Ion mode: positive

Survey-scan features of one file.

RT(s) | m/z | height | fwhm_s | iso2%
627 | 571.234 | 1.8e1 | 5 | -
627 | 111.981 | 1.8e1 | 4 | -
627 | 100.509 | 2.8e1 | 11 | -
627 | 498.316 | 2.2e1 | 5 | -
627 | 577.268 | 6.5e0 | 3 | -
628 | 700.351 | 4.5e1 | 7 | -
628 | 569.242 | 1.7e1 | 4 | -
628 | 169.970 | 1.2e1 | 5 | -
628 | 366.653 | 1.1e1 | 9 | -
628 | 355.275 | 1.0e1 | 5 | -
629 | 705.338 | 2.6e1 | 3 | -
629 | 367.648 | 2.5e1 | 2 | -
629 | 568.233 | 1.2e1 | 4 | -
629 | 708.407 | 1.0e1 | 5 | -
629 | 114.972 | 1.0e1 | 5 | -
629 | 100.010 | 8.1e0 | 7 | -
629 | 633.295 | 1.0e1 | 4 | -
630 | 830.191 | 8.1e0 | 5 | -
630 | 309.213 | 1.0e1 | 3 | -
631 | 477.279 | 3.2e1 | 2 | -
631 | 158.003 | 2.4e1 | 15 | -
631 | 139.991 | 3.4e1 | 7 | -
632 | 115.969 | 2.1e1 | 4 | -
632 | 110.524 | 5.4e0 | 3 | -
632 | 128.953 | 4.2e1 | 12 | -
632 | 184.988 | 2.3e1 | 5 | -
633 | 111.519 | 2.2e1 | 14 | -
633 | 241.886 | 2.2e1 | 4 | -
633 | 112.965 | 1.6e1 | 9 | -
633 | 145.950 | 1.2e1 | 7 | -
634 | 110.517 | 8.1e0 | 5 | -
634 | 100.955 | 7.5e0 | 2 | -
634 | 140.997 | 1.6e1 | 5 | -
634 | 130.006 | 1.6e1 | 4 | -
634 | 117.961 | 1.4e1 | 5 | -
634 | 144.984 | 6.1e0 | 6 | -
635 | 143.963 | 1.9e1 | 6 | -
636 | 186.960 | 4.2e1 | 5 | -
636 | 112.521 | 1.4e1 | 6 | -
636 | 117.956 | 9.8e0 | 4 | -
636 | 468.311 | 6.1e0 | 3 | -
636 | 128.955 | 4.4e1 | 4 | -
636 | 165.989 | 1.1e1 | 5 | -
637 | 101.010 | 8.1e0 | 8 | -
637 | 492.273 | 3.5e1 | 5 | -
637 | 477.278 | 3.1e1 | 8 | -
638 | 158.002 | 2.8e1 | 3 | -
638 | 143.042 | 8.1e0 | 3 | -
638 | 367.146 | 2.6e1 | 4 | -
639 | 141.962 | 4.1e1 | 7 | -
639 | 130.010 | 1.5e1 | 10 | -
639 | 569.241 | 1.1e1 | 4 | -
639 | 199.988 | 7.1e0 | 4 | -
639 | 142.989 | 5.1e0 | 5 | -
640 | 241.890 | 2.1e1 | 9 | -
640 | 452.249 | 1.2e1 | 3 | -
641 | 140.997 | 1.5e1 | 3 | -
641 | 733.287 | 1.0e1 | 6 | -
641 | 139.989 | 3.4e1 | 9 | -
641 | 145.964 | 8.4e0 | 6 | -
642 | 143.962 | 2.0e1 | 5 | -
642 | 113.016 | 1.7e1 | 13 | -
642 | 595.293 | 1.2e1 | 3 | -
642 | 412.206 | 6.1e0 | 6 | -
642 | 184.989 | 2.5e1 | 12 | -
642 | 165.981 | 6.1e0 | 5 | -
643 | 368.145 | 1.6e1 | 5 | -
643 | 115.967 | 2.8e1 | 13 | -
643 | 158.006 | 2.5e1 | 9 | -
644 | 186.957 | 4.4e1 | 4 | -
644 | 112.518 | 1.4e1 | 13 | -
644 | 159.968 | 1.0e1 | 6 | -
644 | 114.965 | 6.1e0 | 3 | -
644 | 367.147 | 3.3e1 | 6 | -
644 | 695.389 | 3.0e1 | 7 | -
644 | 704.322 | 1.2e1 | 4 | -
644 | 242.883 | 6.1e0 | 6 | -
645 | 110.020 | 3.4e1 | 5 | -
645 | 111.985 | 1.7e1 | 5 | -
646 | 111.523 | 2.3e1 | 5 | -
646 | 366.136 | 1.3e1 | 4 | -
646 | 153.985 | 7.1e0 | 5 | -
647 | 171.999 | 8.1e0 | 5 | -
647 | 128.954 | 4.7e1 | 11 | -
648 | 128.950 | 3.1e1 | 6 | -
648 | 117.960 | 1.1e1 | 4 | -
648 | 159.961 | 8.1e0 | 3 | -
648 | 147.964 | 6.1e0 | 7 | -
649 | 186.958 | 3.9e1 | 4 | -
649 | 258.890 | 9.3e0 | 4 | -
649 | 112.962 | 1.0e1 | 5 | -
650 | 111.519 | 2.5e1 | 5 | -
650 | 110.519 | 7.0e0 | 4 | -
651 | 100.012 | 1.0e1 | 3 | -
651 | 124.961 | 6.1e0 | 4 | -
651 | 337.278 | 6.1e0 | 5 | -
652 | 158.000 | 1.9e1 | 3 | -
652 | 184.987 | 2.5e1 | 5 | -
652 | 143.962 | 2.5e1 | 11 | -
652 | 492.278 | 1.5e1 | 6 | -
652 | 140.964 | 7.6e0 | 5 | -
653 | 130.969 | 4.5e1 | 10 | -
653 | 577.265 | 1.2e1 | 4 | -
654 | 102.011 | 7.7e0 | 6 | -
654 | 101.009 | 7.0e0 | 5 | -
655 | 101.064 | 1.1e1 | 6 | -
655 | 110.521 | 6.1e0 | 6 | -
656 | 143.039 | 6.1e0 | 5 | -
656 | 223.995 | 8.3e0 | 7 | -
657 | 130.009 | 1.3e1 | 5 | -
657 | 199.984 | 7.1e0 | 4 | -
657 | 111.517 | 2.2e1 | 12 | -
657 | 145.956 | 1.1e1 | 7 | -
658 | 241.884 | 1.7e1 | 7 | -
658 | 113.014 | 1.3e1 | 6 | -
658 | 165.990 | 1.1e1 | 12 | -
658 | 156.993 | 1.1e1 | 5 | -
658 | 186.963 | 4.3e1 | 6 | -
658 | 101.069 | 1.0e1 | 7 | -
658 | 143.043 | 6.1e0 | 6 | -
659 | 487.251 | 3.8e1 | 6 | -
659 | 139.024 | 7.6e0 | 10 | -
659 | 139.988 | 3.6e1 | 7 | -
659 | 520.270 | 1.7e1 | 4 | -
659 | 100.011 | 8.8e0 | 9 | -
660 | 101.504 | 5.5e0 | 4 | -
660 | 494.329 | 8.1e0 | 4 | -
661 | 307.186 | 6.5e0 | 6 | -
661 | 243.885 | 6.1e0 | 4 | -
662 | 155.981 | 6.1e0 | 4 | -
664 | 140.995 | 1.8e1 | 4 | -
664 | 102.012 | 7.8e0 | 9 | -
664 | 561.168 | 1.2e1 | 8 | -
665 | 117.960 | 1.5e1 | 9 | -
665 | 391.288 | 7.8e0 | 3 | -
665 | 153.983 | 9.9e0 | 4 | -
666 | 158.004 | 2.6e1 | 14 | -
666 | 130.966 | 2.8e1 | 11 | -
666 | 558.172 | 1.4e1 | 3 | -
666 | 353.278 | 1.0e1 | 5 | -
666 | 562.192 | 9.1e0 | 4 | -
667 | 144.984 | 8.1e0 | 8 | -
668 | 241.885 | 1.9e1 | 3 | -
668 | 1018.804 | 6.1e0 | 3 | -
668 | 313.907 | 6.1e0 | 3 | -
668 | 140.999 | 2.3e1 | 10 | -
668 | 337.277 | 2.0e1 | 5 | -
668 | 494.313 | 8.1e0 | 5 | -
669 | 128.953 | 4.5e1 | 15 | -
669 | 487.245 | 2.6e1 | 6 | -
669 | 113.018 | 1.8e1 | 13 | -
669 | 159.958 | 5.1e0 | 4 | -
669 | 171.990 | 8.5e0 | 6 | -
670 | 139.989 | 4.2e1 | 16 | -
671 | 580.291 | 3.2e1 | 8 | -
671 | 182.971 | 2.4e1 | 6 | -
671 | 596.311 | 1.8e1 | 4 | -
671 | 169.975 | 1.3e1 | 10 | -
671 | 101.073 | 1.1e1 | 6 | -
672 | 186.962 | 3.6e1 | 8 | -
672 | 154.992 | 2.7e1 | 3 | -
672 | 138.976 | 1.3e1 | 4 | -
672 | 112.955 | 9.1e0 | 6 | -
672 | 186.958 | 3.5e1 | 5 | -
672 | 558.161 | 1.5e1 | 4 | -
673 | 101.505 | 6.1e0 | 4 | -
673 | 112.517 | 2.0e1 | 7 | -
674 | 111.982 | 1.7e1 | 10 | -
674 | 619.239 | 8.1e0 | 4 | -
674 | 307.191 | 7.1e0 | 4 | -
675 | 600.181 | 7.1e0 | 5 | -
676 | 537.302 | 3.2e1 | 6 | -
676 | 523.276 | 2.1e1 | 4 | -
676 | 532.355 | 1.7e1 | 4 | -
676 | 140.996 | 1.6e1 | 3 | -
676 | 144.982 | 1.1e1 | 8 | -
676 | 110.520 | 8.1e0 | 8 | -
676 | 101.009 | 9.0e0 | 3 | -
677 | 337.273 | 3.5e1 | 8 | -
677 | 558.171 | 2.7e1 | 7 | -
677 | 111.522 | 2.3e1 | 5 | -
677 | 506.266 | 2.2e1 | 5 | -
677 | 158.006 | 1.9e1 | 5 | -
677 | 563.158 | 1.0e1 | 3 | -
678 | 559.180 | 2.0e1 | 5 | -
678 | 114.976 | 7.8e0 | 4 | -
678 | 488.250 | 3.8e1 | 7 | -
678 | 130.012 | 1.3e1 | 7 | -
678 | 300.979 | 1.3e1 | 6 | -
678 | 145.929 | 8.1e0 | 3 | -
679 | 130.968 | 2.9e1 | 5 | -
679 | 143.961 | 2.7e1 | 4 | -
679 | 100.011 | 8.1e0 | 9 | -
679 | 619.239 | 7.1e0 | 4 | -
680 | 129.954 | 6.1e0 | 3 | -
680 | 412.226 | 1.1e1 | 4 | -
681 | 337.272 | 3.8e1 | 4 | -
681 | 184.985 | 3.2e1 | 13 | -
681 | 354.273 | 1.7e1 | 3 | -
681 | 497.298 | 2.2e1 | 7 | -
